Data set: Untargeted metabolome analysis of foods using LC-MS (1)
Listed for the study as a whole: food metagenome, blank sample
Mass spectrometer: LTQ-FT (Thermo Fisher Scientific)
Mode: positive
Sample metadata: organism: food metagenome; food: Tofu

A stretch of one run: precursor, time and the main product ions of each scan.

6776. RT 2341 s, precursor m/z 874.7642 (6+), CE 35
| m/z | rel. int. |
|---|---|
| 1966.1150 | 100 |
| 1010.0475 | 56 |
| 1027.4248 | 42 |
| 1923.4215 | 32 |
| 1912.4415 | 23 |
| 1977.1996 | 21 |
| 1980.0349 | 21 |
| 1995.9119 | 17 |
| 1999.4203 | 14 |
| 1965.2582 | 12 |
| 1006.3013 | 11 |
| 1257.6118 | 11 |
| 989.0047 | 10 |
| 1029.6816 | 10 |
| 1235.8954 | 9 |
| 1029.0319 | 9 |
| 857.7625 | 9 |
| 1024.3540 | 8 |

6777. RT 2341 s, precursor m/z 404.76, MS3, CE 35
| m/z | rel. int. |
|---|---|
| 268.2997 | 100 |
| 310.2805 | 81 |

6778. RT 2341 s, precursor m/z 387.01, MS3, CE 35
| m/z | rel. int. |
|---|---|
| 206.8952 | 100 |
| 161.0895 | 75 |
| 225.0729 | 53 |
| 164.8737 | 33 |
| 369.3772 | 23 |
| 173.2034 | 14 |
| 312.3940 | 11 |

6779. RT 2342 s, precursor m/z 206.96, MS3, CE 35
| m/z | rel. int. |
|---|---|
| 189.0871 | 100 |
| 160.9662 | 56 |
| 165.0479 | 56 |
| 146.9671 | 24 |
| 163.0543 | 11 |
| 132.8208 | 8 |
| 142.9872 | 5 |

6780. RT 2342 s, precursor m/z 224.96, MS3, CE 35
| m/z | rel. int. |
|---|---|
| 206.9717 | 100 |
| 164.7809 | 31 |
| 146.9612 | 23 |
| 197.2830 | 16 |
| 179.1259 | 15 |
| 181.0870 | 13 |
| 145.2610 | 10 |
| 183.0844 | 10 |

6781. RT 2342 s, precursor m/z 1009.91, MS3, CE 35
| m/z | rel. int. |
|---|---|
| 976.6294 | 100 |
| 989.0210 | 89 |
| 954.7777 | 77 |
| 974.0254 | 72 |
| 982.0156 | 47 |
| 932.4158 | 33 |
| 967.7864 | 31 |
| 908.6899 | 27 |
| 983.6506 | 26 |
| 880.2837 | 25 |
| 707.0657 | 13 |
| 654.6542 | 11 |
| 925.5114 | 10 |
| 628.1093 | 10 |
| 566.8954 | 8 |
| 555.0986 | 8 |
| 835.8373 | 8 |
| 985.8397 | 6 |

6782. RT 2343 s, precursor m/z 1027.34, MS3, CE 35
| m/z | rel. int. |
|---|---|
| 944.3336 | 100 |
| 990.5848 | 93 |
| 997.3240 | 69 |
| 579.3448 | 40 |
| 1002.4808 | 27 |
| 321.7519 | 13 |
| 874.1173 | 10 |

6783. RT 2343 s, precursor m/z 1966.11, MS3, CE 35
| m/z | rel. int. |
|---|---|
| 1961.6653 | 100 |
| 1848.0068 | 35 |
| 1957.8669 | 17 |
| 1873.5742 | 15 |
| 1946.0657 | 12 |
| 1954.9275 | 11 |
| 1951.8975 | 8 |
| 1815.4438 | 7 |
| 1813.0488 | 7 |
| 1924.3669 | 7 |
| 1887.0806 | 5 |
| 1948.0447 | 5 |
| 1890.6121 | 5 |
| 1910.2312 | 5 |
| 1932.6404 | 4 |
| 1920.5828 | 4 |
| 1904.9644 | 4 |

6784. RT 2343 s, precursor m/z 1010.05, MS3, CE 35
| m/z | rel. int. |
|---|---|
| 981.5906 | 100 |
| 983.6943 | 84 |
| 989.5581 | 79 |
| 958.1471 | 72 |
| 972.1465 | 47 |
| 992.6244 | 42 |
| 997.9897 | 40 |
| 980.5796 | 38 |
| 975.6130 | 37 |
| 994.3063 | 34 |
| 504.4144 | 32 |
| 982.3995 | 27 |
| 483.6697 | 26 |
| 882.8478 | 26 |
| 514.3633 | 24 |
| 795.6190 | 21 |
| 383.2200 | 19 |
| 563.4084 | 18 |

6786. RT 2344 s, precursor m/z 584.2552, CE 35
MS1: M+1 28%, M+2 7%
| m/z | rel. int. |
|---|---|
| 404.9145 | 100 |
| 387.0731 | 85 |
| 368.7092 | 29 |
| 404.1803 | 27 |
| 243.0058 | 26 |
| 225.0583 | 17 |
| 386.3367 | 16 |
| 566.5146 | 8 |
| 518.6615 | 8 |
| 207.0448 | 8 |
| 351.1815 | 7 |
| 565.5287 | 6 |
| 548.1667 | 5 |
| 564.5638 | 5 |
| 374.1826 | 5 |
| 526.0591 | 4 |
| 572.8922 | 4 |

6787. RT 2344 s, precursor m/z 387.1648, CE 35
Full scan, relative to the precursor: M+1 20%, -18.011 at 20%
| m/z | rel. int. |
|---|---|
| 206.9737 | 100 |
| 224.9562 | 56 |
| 164.9458 | 39 |
| 369.3512 | 30 |
| 161.0488 | 21 |
| 368.7084 | 9 |
| 189.0284 | 8 |
| 351.0533 | 7 |
| 179.0792 | 5 |
| 242.9341 | 5 |

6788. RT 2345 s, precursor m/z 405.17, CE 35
| m/z | rel. int. |
|---|---|
| 386.9619 | 100 |
| 396.2517 | 32 |
| 341.2551 | 19 |
| 377.3520 | 14 |
| 345.0662 | 14 |
| 373.1353 | 12 |
| 225.9241 | 12 |
| 301.3229 | 10 |
| 108.9475 | 10 |
| 274.9725 | 10 |
| 361.0611 | 9 |
| 248.8071 | 9 |
| 157.9824 | 8 |
| 339.1120 | 7 |
| 255.2920 | 5 |

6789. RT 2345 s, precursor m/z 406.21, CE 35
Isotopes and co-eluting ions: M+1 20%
| m/z | rel. int. |
|---|---|
| 209.0594 | 100 |
| 388.7533 | 19 |
| 387.8441 | 6 |
| 394.8578 | 6 |

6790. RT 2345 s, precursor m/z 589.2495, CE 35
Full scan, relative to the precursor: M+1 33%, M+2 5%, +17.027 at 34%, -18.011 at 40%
| m/z | rel. int. |
|---|---|
| 427.2457 | 100 |
| 459.1784 | 22 |
| 409.1970 | 9 |
| 460.2456 | 8 |
| 543.1115 | 6 |
| 311.1915 | 5 |
| 580.7962 | 5 |
| 571.3152 | 5 |
| 576.9190 | 4 |
| 540.2286 | 4 |

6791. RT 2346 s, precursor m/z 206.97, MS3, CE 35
| m/z | rel. int. |
|---|---|
| 189.1257 | 100 |
| 164.9993 | 57 |
| 161.1663 | 26 |
| 147.1307 | 15 |
| 179.2057 | 14 |
| 137.1757 | 9 |
| 132.9875 | 9 |
| 162.8507 | 7 |
| 143.1415 | 6 |
| 99.1232 | 4 |

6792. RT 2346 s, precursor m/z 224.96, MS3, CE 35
| m/z | rel. int. |
|---|---|
| 206.9931 | 100 |
| 160.0010 | 45 |

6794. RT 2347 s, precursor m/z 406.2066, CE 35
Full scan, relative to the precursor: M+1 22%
| m/z | rel. int. |
|---|---|
| 209.1012 | 100 |
| 388.3416 | 20 |
| 371.0440 | 5 |

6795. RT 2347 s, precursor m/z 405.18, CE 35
| m/z | rel. int. |
|---|---|
| 396.4197 | 100 |
| 388.7006 | 41 |
| 387.3843 | 35 |
| 284.0541 | 33 |
| 132.8771 | 29 |
| 154.1928 | 27 |
| 334.0337 | 9 |

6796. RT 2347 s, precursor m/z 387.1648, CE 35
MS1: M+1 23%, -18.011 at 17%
| m/z | rel. int. |
|---|---|
| 206.9983 | 100 |
| 224.9906 | 52 |
| 165.0273 | 37 |
| 369.1123 | 35 |
| 161.0912 | 18 |
| 189.0987 | 13 |
| 147.1397 | 6 |
| 179.1269 | 6 |
| 137.1013 | 5 |
| 351.2594 | 5 |

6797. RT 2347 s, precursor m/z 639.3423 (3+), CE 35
| m/z | rel. int. |
|---|---|
| 844.8352 | 100 |
| 563.7344 | 48 |
| 845.6793 | 19 |
| 605.6237 | 17 |
| 499.5930 | 16 |
| 722.8361 | 10 |
| 628.5098 | 10 |
| 549.1246 | 9 |
| 679.7668 | 7 |
| 796.7095 | 7 |
| 1908.4635 | 6 |
| 796.0469 | 6 |
| 678.9992 | 5 |
| 1866.0989 | 5 |

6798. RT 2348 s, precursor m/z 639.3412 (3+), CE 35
| m/z | rel. int. |
|---|---|
| 844.8265 | 100 |
| 563.5956 | 38 |
| 499.3386 | 11 |
| 628.1585 | 10 |
| 605.6165 | 9 |
| 549.1664 | 8 |
| 722.4544 | 8 |
| 907.3965 | 7 |
| 678.9748 | 7 |
| 795.9415 | 7 |
| 845.7170 | 6 |
| 1901.0774 | 5 |
| 796.6105 | 4 |
| 723.1024 | 4 |

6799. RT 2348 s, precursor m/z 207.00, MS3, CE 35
| m/z | rel. int. |
|---|---|
| 189.1148 | 100 |
| 165.0078 | 81 |
| 161.0537 | 74 |
| 147.0450 | 57 |
| 179.0403 | 38 |
| 110.7907 | 14 |
| 163.1956 | 14 |
| 109.1768 | 13 |
| 129.0006 | 10 |
| 92.7012 | 9 |
| 145.0979 | 6 |
| 132.9461 | 6 |
| 99.2022 | 5 |

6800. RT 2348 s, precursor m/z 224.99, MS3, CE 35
| m/z | rel. int. |
|---|---|
| 207.0214 | 100 |
| 165.1060 | 19 |
| 125.0826 | 17 |
| 110.9098 | 13 |
| 147.1966 | 10 |
| 197.2612 | 10 |
| 106.6197 | 10 |
| 98.9326 | 9 |
| 189.1001 | 5 |

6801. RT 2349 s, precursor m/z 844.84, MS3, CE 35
| m/z | rel. int. |
|---|---|
| 827.3003 | 100 |
| 835.7764 | 90 |
| 814.7757 | 69 |
| 823.3851 | 64 |
| 691.5870 | 61 |
| 830.2394 | 48 |
| 758.0392 | 41 |
| 499.8447 | 37 |
| 824.7422 | 36 |
| 836.5814 | 32 |
| 815.5790 | 30 |
| 478.3487 | 30 |
| 796.9512 | 29 |
| 820.9958 | 29 |
| 592.5552 | 23 |
| 673.3039 | 22 |
| 663.4590 | 20 |
| 692.5927 | 19 |

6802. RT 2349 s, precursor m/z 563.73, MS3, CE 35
| m/z | rel. int. |
|---|---|
| 549.0645 | 100 |
| 499.5834 | 64 |
| 476.0291 | 57 |
| 476.8571 | 31 |
| 551.8230 | 24 |
| 244.9557 | 22 |
| 557.3880 | 19 |
| 216.9462 | 14 |
| 329.6126 | 12 |
| 547.7536 | 12 |
| 541.3533 | 11 |
| 333.2846 | 11 |
| 549.8845 | 10 |
| 546.4813 | 10 |
| 331.9807 | 8 |
| 323.3016 | 8 |
| 461.3256 | 7 |
| 463.3894 | 6 |

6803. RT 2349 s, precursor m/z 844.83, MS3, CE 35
| m/z | rel. int. |
|---|---|
| 836.1951 | 100 |
| 691.4980 | 75 |
| 546.5115 | 67 |
| 820.7953 | 55 |
| 826.8253 | 45 |
| 823.4277 | 40 |
| 461.3862 | 40 |
| 723.1792 | 37 |
| 827.9211 | 35 |
| 499.2790 | 35 |
| 549.4109 | 29 |
| 782.6985 | 26 |
| 576.4448 | 24 |
| 815.0088 | 22 |
| 835.5836 | 21 |
| 830.2607 | 20 |
| 692.4288 | 20 |
| 757.6414 | 19 |

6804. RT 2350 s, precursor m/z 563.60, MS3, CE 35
| m/z | rel. int. |
|---|---|
| 476.1879 | 100 |
| 549.5981 | 77 |
| 499.4897 | 71 |
| 548.9941 | 50 |
| 518.2081 | 50 |
| 332.1616 | 31 |
| 245.0603 | 25 |
| 531.5379 | 25 |
| 479.3787 | 18 |
| 530.3759 | 16 |
| 552.6400 | 11 |
| 500.3588 | 10 |
| 477.0988 | 10 |
| 524.7587 | 9 |
| 287.2485 | 7 |
| 480.4395 | 5 |
| 477.8912 | 5 |
| 527.3989 | 4 |

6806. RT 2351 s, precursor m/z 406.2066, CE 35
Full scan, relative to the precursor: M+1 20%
| m/z | rel. int. |
|---|---|
| 209.1481 | 100 |
| 388.3441 | 10 |
| 371.0801 | 4 |

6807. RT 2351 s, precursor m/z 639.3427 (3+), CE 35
| m/z | rel. int. |
|---|---|
| 844.7974 | 100 |
| 563.6634 | 41 |
| 845.6925 | 24 |
| 628.3746 | 18 |
| 722.7228 | 14 |
| 796.3494 | 13 |
| 499.6384 | 13 |
| 549.0932 | 11 |
| 605.7407 | 9 |
| 679.7299 | 7 |
| 679.0206 | 6 |
| 604.9338 | 6 |
| 229.1681 | 4 |
| 613.9085 | 4 |

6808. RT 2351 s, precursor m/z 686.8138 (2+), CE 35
| m/z | rel. int. |
|---|---|
| 1170.5837 | 100 |
| 1105.5557 | 93 |
| 645.2536 | 83 |
| 974.4376 | 65 |
| 728.4505 | 60 |
| 827.3765 | 47 |
| 1171.5864 | 39 |
| 546.2369 | 36 |
| 975.3516 | 35 |
| 658.5319 | 28 |
| 1106.4042 | 27 |
| 613.9117 | 24 |
| 805.4168 | 22 |
| 673.2430 | 21 |
| 828.5543 | 20 |
| 761.3107 | 20 |
| 526.4388 | 19 |
| 1152.7463 | 18 |

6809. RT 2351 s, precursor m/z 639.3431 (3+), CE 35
| m/z | rel. int. |
|---|---|
| 844.8220 | 100 |
| 563.5854 | 45 |
| 499.5386 | 20 |
| 628.3670 | 14 |
| 796.2895 | 11 |
| 679.2455 | 10 |
| 845.7587 | 8 |
| 605.4965 | 8 |
| 548.9106 | 7 |
| 722.4819 | 6 |
| 596.0463 | 5 |
| 1868.4042 | 5 |
| 613.4873 | 5 |
| 622.0912 | 4 |

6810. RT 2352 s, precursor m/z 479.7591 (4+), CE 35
| m/z | rel. int. |
|---|---|
| 563.6312 | 100 |
| 467.2574 | 14 |
| 471.5352 | 11 |
| 499.5750 | 10 |
| 423.0209 | 9 |
| 333.4104 | 7 |
| 605.2720 | 5 |
| 1768.2399 | 4 |

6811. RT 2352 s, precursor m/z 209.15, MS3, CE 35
| m/z | rel. int. |
|---|---|
| 191.0774 | 100 |
| 131.0121 | 50 |
| 165.1394 | 13 |
| 163.2863 | 11 |
| 145.0449 | 8 |

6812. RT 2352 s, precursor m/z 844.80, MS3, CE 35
| m/z | rel. int. |
|---|---|
| 835.8779 | 100 |
| 706.1846 | 77 |
| 824.7166 | 55 |
| 766.9318 | 36 |
| 823.6983 | 33 |
| 836.7144 | 29 |
| 830.2438 | 28 |
| 796.4699 | 28 |
| 429.6194 | 23 |
| 499.9946 | 23 |
| 605.7644 | 22 |
| 792.8792 | 21 |
| 815.0455 | 20 |
| 592.3774 | 19 |
| 692.7208 | 18 |
| 781.6599 | 18 |
| 564.1926 | 17 |
| 821.4806 | 16 |

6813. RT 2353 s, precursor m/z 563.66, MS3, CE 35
| m/z | rel. int. |
|---|---|
| 549.1998 | 100 |
| 500.0461 | 53 |
| 499.3823 | 49 |
| 476.3669 | 40 |
| 557.7653 | 20 |
| 479.1666 | 14 |
| 549.9547 | 14 |
| 531.5005 | 13 |
| 471.1094 | 13 |
| 552.0849 | 11 |
| 525.3504 | 11 |
| 442.5099 | 11 |
| 540.4153 | 9 |
| 461.2078 | 9 |
| 451.3964 | 8 |
| 518.2098 | 6 |
| 245.1878 | 6 |
| 194.9802 | 6 |

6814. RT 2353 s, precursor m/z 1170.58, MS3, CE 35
| m/z | rel. int. |
|---|---|
| 1142.6101 | 100 |
| 1152.8676 | 63 |
| 1055.2561 | 63 |
| 681.9147 | 62 |
| 829.7028 | 58 |
| 1151.8678 | 56 |
| 1134.4265 | 51 |
| 946.6683 | 47 |
| 1094.7035 | 41 |
| 1124.6000 | 38 |
| 831.9478 | 35 |
| 1023.4768 | 31 |
| 968.3674 | 25 |
| 563.3721 | 24 |
| 618.9381 | 23 |
| 924.5264 | 19 |
| 540.5900 | 13 |
| 1020.0497 | 10 |

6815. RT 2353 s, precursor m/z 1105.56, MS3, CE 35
| m/z | rel. int. |
|---|---|
| 903.5173 | 100 |
| 885.3341 | 16 |
| 875.3362 | 10 |
| 832.6195 | 6 |
| 804.5315 | 5 |

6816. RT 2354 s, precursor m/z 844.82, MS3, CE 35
| m/z | rel. int. |
|---|---|
| 823.5965 | 100 |
| 691.5087 | 84 |
| 836.3652 | 84 |
| 705.3806 | 64 |
| 827.1700 | 57 |
| 499.4553 | 48 |
| 592.3965 | 46 |
| 835.4095 | 42 |
| 815.2316 | 37 |
| 549.1403 | 34 |
| 766.3647 | 34 |
| 818.1780 | 31 |
| 733.1585 | 30 |
| 461.0784 | 27 |
| 814.6243 | 24 |
| 824.4881 | 19 |
| 447.0737 | 19 |
| 673.4397 | 19 |

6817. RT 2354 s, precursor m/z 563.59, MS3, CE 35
| m/z | rel. int. |
|---|---|
| 549.2458 | 100 |
| 499.5062 | 87 |
| 476.1331 | 28 |
| 551.9479 | 26 |
| 245.3613 | 18 |
| 547.1292 | 14 |
| 557.3116 | 13 |
| 478.4954 | 12 |
| 332.1399 | 11 |
| 453.0845 | 11 |
| 433.4208 | 8 |
| 429.3319 | 5 |
| 443.6277 | 4 |

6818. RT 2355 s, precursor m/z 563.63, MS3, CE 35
| m/z | rel. int. |
|---|---|
| 549.1904 | 100 |
| 499.7355 | 57 |
| 476.3645 | 45 |
| 245.1886 | 10 |
| 462.2399 | 6 |
| 433.5922 | 6 |
| 452.2474 | 6 |
| 372.3680 | 5 |
| 313.0250 | 5 |
| 218.0281 | 5 |
| 549.9361 | 4 |
| 332.3300 | 4 |

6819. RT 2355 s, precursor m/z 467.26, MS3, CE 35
| m/z | rel. int. |
|---|---|
| 443.0275 | 100 |
| 333.2618 | 94 |
| 366.5146 | 57 |
| 274.1634 | 21 |
| 404.1239 | 10 |
| 184.9305 | 9 |
| 450.9960 | 8 |
| 163.1846 | 5 |
| 453.3728 | 5 |

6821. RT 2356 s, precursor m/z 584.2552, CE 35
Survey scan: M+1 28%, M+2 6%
| m/z | rel. int. |
|---|---|
| 387.9691 | 100 |
| 405.8198 | 68 |
| 386.6676 | 49 |
| 562.6281 | 37 |
| 242.8596 | 28 |
| 561.3933 | 26 |
| 369.9094 | 20 |
| 369.0337 | 19 |
| 519.2907 | 19 |
| 570.6996 | 15 |
| 243.7487 | 15 |
| 226.1568 | 15 |
| 404.7703 | 14 |
| 403.9828 | 10 |
| 567.3997 | 9 |
| 412.9381 | 7 |
| 566.7054 | 7 |
| 495.4047 | 6 |

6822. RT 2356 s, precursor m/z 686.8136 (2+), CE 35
| m/z | rel. int. |
|---|---|
| 1170.4872 | 100 |
| 974.4026 | 76 |
| 827.3401 | 70 |
| 1105.4442 | 56 |
| 728.3228 | 51 |
| 645.3710 | 50 |
| 1171.6029 | 43 |
| 546.3185 | 34 |
| 975.4680 | 25 |
| 760.3040 | 23 |
| 677.9973 | 18 |
| 729.4270 | 16 |
| 1099.5962 | 16 |
| 613.3307 | 13 |
| 634.3015 | 12 |
| 668.7427 | 11 |
| 646.3960 | 11 |
| 399.1290 | 11 |

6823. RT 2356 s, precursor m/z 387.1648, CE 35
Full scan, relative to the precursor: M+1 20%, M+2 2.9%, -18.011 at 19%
| m/z | rel. int. |
|---|---|
| 208.0058 | 100 |
| 206.9658 | 89 |
| 226.0431 | 64 |
| 165.9152 | 45 |
| 164.9596 | 43 |
| 225.1020 | 36 |
| 370.1389 | 34 |
| 161.0187 | 24 |
| 189.0610 | 13 |
| 162.0551 | 12 |
| 369.3683 | 11 |
| 198.2175 | 7 |
| 352.1291 | 6 |
| 324.2964 | 6 |
| 179.2124 | 6 |
| 190.0753 | 6 |
| 138.0080 | 6 |
| 343.6934 | 5 |

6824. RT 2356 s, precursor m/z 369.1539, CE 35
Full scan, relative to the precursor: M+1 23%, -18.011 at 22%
| m/z | rel. int. |
|---|---|
| 351.0290 | 100 |
| 206.9836 | 52 |
| 327.2012 | 30 |
| 237.9146 | 30 |
| 165.0619 | 21 |
| 225.0438 | 19 |
| 136.0095 | 12 |
| 212.9662 | 10 |
| 334.4096 | 10 |
| 302.9603 | 10 |
| 161.1808 | 9 |
| 186.7806 | 9 |
| 328.2805 | 9 |
| 333.1440 | 9 |
| 172.8702 | 7 |
| 345.7060 | 7 |
| 191.0787 | 6 |
| 146.9412 | 5 |

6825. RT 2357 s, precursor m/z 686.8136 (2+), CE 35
| m/z | rel. int. |
|---|---|
| 1170.5608 | 100 |
| 974.4681 | 69 |
| 645.3054 | 51 |
| 728.3205 | 45 |
| 1171.4979 | 41 |
| 827.3817 | 39 |
| 1105.5542 | 36 |
| 546.3101 | 30 |
| 975.4201 | 24 |
| 1099.3834 | 19 |
| 646.3647 | 16 |
| 729.4292 | 16 |
| 1106.4288 | 15 |
| 613.3746 | 14 |
| 657.9421 | 13 |
| 547.4548 | 12 |
| 829.4490 | 10 |
| 875.3640 | 10 |

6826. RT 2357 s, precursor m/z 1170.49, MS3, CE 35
| m/z | rel. int. |
|---|---|
| 1152.5356 | 100 |
| 1142.4823 | 49 |
| 1043.2781 | 26 |
| 1134.5120 | 20 |
| 682.4104 | 18 |
| 588.5259 | 15 |
| 1071.4636 | 15 |
| 547.2732 | 14 |
| 942.6654 | 12 |
| 1125.7375 | 12 |
| 1099.4818 | 12 |
| 867.6160 | 10 |
| 1033.9019 | 10 |
| 864.3638 | 10 |
| 487.4901 | 9 |
| 1057.3862 | 9 |
| 1028.5809 | 9 |
| 732.3793 | 9 |

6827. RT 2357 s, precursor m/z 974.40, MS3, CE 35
| m/z | rel. int. |
|---|---|
| 772.4225 | 100 |
| 701.5628 | 6 |
| 754.5061 | 6 |
| 673.2195 | 5 |

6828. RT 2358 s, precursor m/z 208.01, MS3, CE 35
| m/z | rel. int. |
|---|---|
| 190.0386 | 100 |
| 161.9841 | 57 |
| 166.0892 | 45 |
| 165.0054 | 24 |
| 148.0804 | 21 |
| 180.3208 | 13 |
| 144.0607 | 13 |

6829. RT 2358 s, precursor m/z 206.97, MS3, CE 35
| m/z | rel. int. |
|---|---|
| 189.0128 | 100 |
| 146.8655 | 87 |
| 160.9551 | 73 |
| 178.9361 | 71 |
| 165.0211 | 44 |
| 163.0299 | 35 |
| 142.9946 | 21 |
| 136.9762 | 6 |

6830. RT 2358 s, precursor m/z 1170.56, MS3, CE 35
| m/z | rel. int. |
|---|---|
| 1152.5586 | 100 |
| 1134.5809 | 92 |
| 1142.4308 | 66 |
| 793.4589 | 35 |
| 1077.3430 | 33 |
| 1015.3420 | 27 |
| 311.3472 | 25 |
| 698.3550 | 24 |
| 781.5707 | 22 |
| 757.1396 | 20 |
| 1116.9412 | 16 |
| 1065.6205 | 16 |
| 512.3508 | 15 |
| 829.3140 | 13 |
| 415.0737 | 12 |
| 813.8072 | 12 |
| 940.5432 | 12 |
| 479.1273 | 9 |

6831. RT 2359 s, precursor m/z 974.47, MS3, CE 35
| m/z | rel. int. |
|---|---|
| 772.5871 | 100 |
| 744.2525 | 11 |
| 775.1519 | 8 |
| 956.6855 | 7 |
| 613.3127 | 6 |
| 754.5593 | 5 |
| 726.2888 | 5 |
| 827.4634 | 4 |

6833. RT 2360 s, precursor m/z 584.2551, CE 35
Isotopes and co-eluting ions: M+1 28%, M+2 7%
| m/z | rel. int. |
|---|---|
| 561.3030 | 100 |
| 387.0951 | 49 |
| 404.7611 | 40 |
| 405.8502 | 39 |
| 388.1354 | 26 |
| 242.7841 | 21 |
| 567.4207 | 16 |
| 562.1427 | 15 |
| 566.0768 | 13 |
| 224.9998 | 13 |
| 572.7829 | 11 |
| 369.8734 | 10 |
| 243.8915 | 10 |
| 369.0682 | 10 |
| 550.0284 | 10 |
| 541.7177 | 9 |
| 206.8361 | 9 |
| 549.4003 | 8 |

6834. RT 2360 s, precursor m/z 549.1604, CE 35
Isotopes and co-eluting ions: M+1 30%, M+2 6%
| m/z | rel. int. |
|---|---|
| 417.0489 | 100 |
| 255.1156 | 51 |

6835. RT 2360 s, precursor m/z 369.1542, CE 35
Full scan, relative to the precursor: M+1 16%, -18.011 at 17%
| m/z | rel. int. |
|---|---|
| 351.0713 | 100 |
| 326.9767 | 47 |
| 224.8446 | 29 |
| 333.1110 | 28 |
| 207.0919 | 27 |
| 164.9204 | 23 |
| 161.0927 | 12 |
| 238.2921 | 10 |
| 363.0023 | 9 |
| 189.2081 | 9 |
| 219.0689 | 8 |
| 213.0552 | 8 |
| 319.7946 | 8 |
| 351.8500 | 7 |
| 345.2717 | 6 |
| 143.0014 | 6 |
| 188.0376 | 5 |
| 335.4128 | 5 |

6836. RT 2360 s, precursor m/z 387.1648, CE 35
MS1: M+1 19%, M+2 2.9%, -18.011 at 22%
| m/z | rel. int. |
|---|---|
| 208.1088 | 100 |
| 207.0330 | 50 |
| 370.1711 | 25 |
| 224.8816 | 24 |
| 226.0211 | 23 |
| 164.8508 | 23 |
| 165.9495 | 23 |
| 323.7302 | 21 |
| 162.1056 | 16 |
| 161.0324 | 16 |
| 190.1006 | 9 |
| 173.0107 | 7 |
| 243.0183 | 6 |
| 244.2207 | 5 |
| 147.9669 | 5 |
| 138.0157 | 5 |
| 306.1905 | 5 |
| 328.8552 | 5 |

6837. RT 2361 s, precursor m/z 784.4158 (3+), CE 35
| m/z | rel. int. |
|---|---|
| 898.1191 | 100 |
| 898.7945 | 89 |
| 1979.0814 | 57 |
| 984.3331 | 53 |
| 948.6022 | 50 |
| 949.2749 | 43 |
| 1964.3967 | 37 |
| 772.9636 | 37 |
| 1070.3240 | 26 |
| 1034.8616 | 25 |
| 1987.4620 | 22 |
| 1982.8739 | 21 |
| 1962.8668 | 18 |
| 539.2963 | 15 |
| 975.4599 | 13 |
| 1968.9314 | 13 |
| 708.2004 | 10 |
| 1959.2292 | 7 |

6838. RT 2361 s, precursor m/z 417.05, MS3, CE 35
| m/z | rel. int. |
|---|---|
| 255.0557 | 100 |

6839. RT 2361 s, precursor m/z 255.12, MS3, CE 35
| m/z | rel. int. |
|---|---|
| 199.1381 | 100 |
| 136.9096 | 55 |
| 227.1245 | 47 |
| 237.1386 | 22 |
| 144.9732 | 12 |
| 185.0625 | 11 |
| 211.2448 | 9 |
| 180.9272 | 4 |
| 209.1930 | 4 |

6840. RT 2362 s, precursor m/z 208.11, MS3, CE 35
| m/z | rel. int. |
|---|---|
| 190.1901 | 100 |
| 147.9700 | 43 |
| 166.1984 | 38 |
| 165.4592 | 21 |
| 180.0999 | 21 |
| 162.0095 | 17 |
| 178.9523 | 12 |
| 145.9462 | 8 |
| 163.9982 | 8 |
| 120.0099 | 6 |
| 124.1294 | 5 |
| 161.0970 | 4 |

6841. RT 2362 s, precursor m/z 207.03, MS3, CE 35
| m/z | rel. int. |
|---|---|
| 161.1019 | 100 |
| 73.0995 | 58 |
| 189.0773 | 47 |
| 146.9672 | 24 |
| 166.3404 | 13 |

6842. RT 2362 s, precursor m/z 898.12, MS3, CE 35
| m/z | rel. int. |
|---|---|
| 775.6077 | 100 |
| 598.1108 | 87 |
| 745.6641 | 85 |
| 889.8019 | 79 |
| 815.5054 | 72 |
| 621.3685 | 65 |
| 550.3568 | 63 |
| 872.6734 | 54 |
| 494.1172 | 54 |
| 283.3128 | 53 |
| 818.5776 | 52 |
| 804.1396 | 50 |
| 599.6207 | 49 |
| 693.3019 | 47 |
| 425.3987 | 46 |
| 716.8156 | 43 |
| 821.2559 | 39 |
| 670.5607 | 39 |

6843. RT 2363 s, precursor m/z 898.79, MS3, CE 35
| m/z | rel. int. |
|---|---|
| 453.3331 | 100 |
| 889.5745 | 96 |
| 821.4454 | 69 |
| 766.7185 | 65 |
| 890.2485 | 61 |
| 816.4279 | 55 |
| 743.7861 | 48 |
| 716.5051 | 47 |
| 710.5285 | 46 |
| 550.2996 | 46 |
| 825.1993 | 43 |
| 718.5428 | 38 |
| 696.5003 | 37 |
| 824.0314 | 35 |
| 775.5980 | 35 |
| 311.3385 | 34 |
| 826.0795 | 32 |
| 610.9609 | 31 |

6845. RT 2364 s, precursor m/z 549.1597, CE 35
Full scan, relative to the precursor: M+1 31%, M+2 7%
| m/z | rel. int. |
|---|---|
| 417.0822 | 100 |
| 255.1230 | 47 |

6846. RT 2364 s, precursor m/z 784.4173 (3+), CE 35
| m/z | rel. int. |
|---|---|
| 898.7356 | 100 |
| 898.1080 | 88 |
| 948.8322 | 82 |
| 1997.2291 | 69 |
| 984.3333 | 47 |
| 772.7381 | 38 |
| 1034.7776 | 22 |
| 539.2907 | 21 |
| 1070.6182 | 17 |
| 949.6491 | 12 |
| 1973.5111 | 10 |
| 849.8918 | 9 |
| 1070.0034 | 8 |
| 1025.9331 | 8 |
| 985.1816 | 8 |
| 975.2651 | 8 |
| 557.3133 | 8 |
| 521.2321 | 7 |

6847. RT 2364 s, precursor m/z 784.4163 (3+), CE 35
| m/z | rel. int. |
|---|---|
| 898.3679 | 100 |
| 948.8271 | 48 |
| 1999.5793 | 25 |
| 1946.4021 | 24 |
| 1989.7185 | 21 |
| 1913.6823 | 21 |
| 984.3286 | 19 |
| 772.7153 | 17 |
| 1978.9672 | 15 |
| 1034.8518 | 15 |
| 1070.4313 | 14 |
| 1900.8241 | 13 |
| 539.3754 | 10 |
| 1992.1959 | 9 |
| 1976.8180 | 9 |
| 557.2733 | 7 |
| 1975.2516 | 6 |
| 1981.5402 | 5 |

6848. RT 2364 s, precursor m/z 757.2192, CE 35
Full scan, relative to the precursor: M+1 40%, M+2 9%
| m/z | rel. int. |
|---|---|
| 287.0157 | 100 |
| 594.8861 | 63 |
| 449.0940 | 59 |
| 698.4876 | 34 |
| 738.6154 | 30 |
| 748.3268 | 25 |
| 610.6445 | 24 |
| 708.6245 | 23 |
| 577.0955 | 20 |
| 473.0981 | 20 |
| 549.4780 | 20 |
| 353.2238 | 18 |
| 744.7889 | 18 |
| 447.3029 | 15 |
| 541.0298 | 13 |
| 604.9169 | 12 |
| 433.3831 | 11 |
| 559.0334 | 11 |

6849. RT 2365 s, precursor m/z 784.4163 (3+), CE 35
| m/z | rel. int. |
|---|---|
| 898.4024 | 100 |
| 949.2564 | 32 |
| 1944.4186 | 25 |
| 1964.1788 | 25 |
| 984.2922 | 24 |
| 1070.3751 | 22 |
| 948.6324 | 21 |
| 1797.2565 | 18 |
| 773.1447 | 17 |
| 899.2542 | 17 |
| 1976.4299 | 13 |
| 539.3025 | 10 |
| 985.1030 | 10 |
| 1991.8632 | 9 |
| 1034.8228 | 9 |
| 1962.7024 | 8 |
| 975.3275 | 7 |
| 1980.8671 | 6 |

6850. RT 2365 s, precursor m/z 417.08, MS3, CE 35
| m/z | rel. int. |
|---|---|
| 255.0724 | 100 |

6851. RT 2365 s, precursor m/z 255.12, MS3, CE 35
| m/z | rel. int. |
|---|---|
| 227.1950 | 100 |
| 199.1381 | 71 |
| 136.9665 | 64 |
| 236.8840 | 28 |
| 156.8851 | 16 |
| 208.9352 | 14 |
| 93.1932 | 7 |

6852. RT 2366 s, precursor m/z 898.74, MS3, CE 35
| m/z | rel. int. |
|---|---|
| 775.7697 | 100 |
| 825.0217 | 79 |
| 889.7905 | 68 |
| 825.6473 | 44 |
| 834.2887 | 35 |
| 453.3788 | 32 |
| 743.3128 | 31 |
| 382.1723 | 28 |
| 812.3638 | 27 |
| 762.4169 | 24 |
| 654.1732 | 21 |
| 479.2415 | 20 |
| 769.5403 | 20 |
| 763.4533 | 20 |
| 311.0323 | 19 |
| 627.5962 | 19 |
| 880.5150 | 17 |
| 524.2747 | 17 |

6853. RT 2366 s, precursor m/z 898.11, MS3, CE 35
| m/z | rel. int. |
|---|---|
| 825.1803 | 100 |
| 621.4445 | 39 |
| 775.6609 | 39 |
| 550.2963 | 34 |
| 816.7344 | 30 |
| 855.6024 | 26 |
| 880.4638 | 23 |
| 849.9020 | 23 |
| 743.2001 | 23 |
| 834.4241 | 22 |
| 710.1745 | 20 |
| 682.9182 | 18 |
| 840.3055 | 17 |
| 603.5027 | 16 |
| 692.2486 | 15 |
| 653.5236 | 15 |
| 311.1998 | 15 |
| 522.2125 | 14 |

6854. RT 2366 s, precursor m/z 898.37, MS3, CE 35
| m/z | rel. int. |
|---|---|
| 816.2292 | 100 |
| 811.1547 | 42 |
| 453.4061 | 41 |
| 586.0098 | 36 |
| 834.1169 | 34 |
| 758.4420 | 29 |
| 821.0809 | 28 |
| 775.4797 | 28 |
| 710.5725 | 26 |
| 837.1129 | 23 |
| 834.7936 | 20 |
| 553.5163 | 18 |
| 707.7729 | 17 |
| 585.1213 | 17 |
| 745.3723 | 16 |
| 737.5935 | 16 |
| 551.2623 | 15 |
| 622.1741 | 14 |

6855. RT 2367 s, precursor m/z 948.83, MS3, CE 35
| m/z | rel. int. |
|---|---|
| 926.5315 | 100 |
| 867.1230 | 56 |
| 516.1516 | 56 |
| 849.4260 | 43 |
| 921.9886 | 38 |
| 935.6652 | 30 |
| 850.3115 | 24 |
| 917.6616 | 23 |
| 441.5325 | 22 |
| 751.9034 | 14 |
| 884.6916 | 13 |
| 584.2251 | 11 |
| 927.2258 | 9 |
| 603.3844 | 9 |
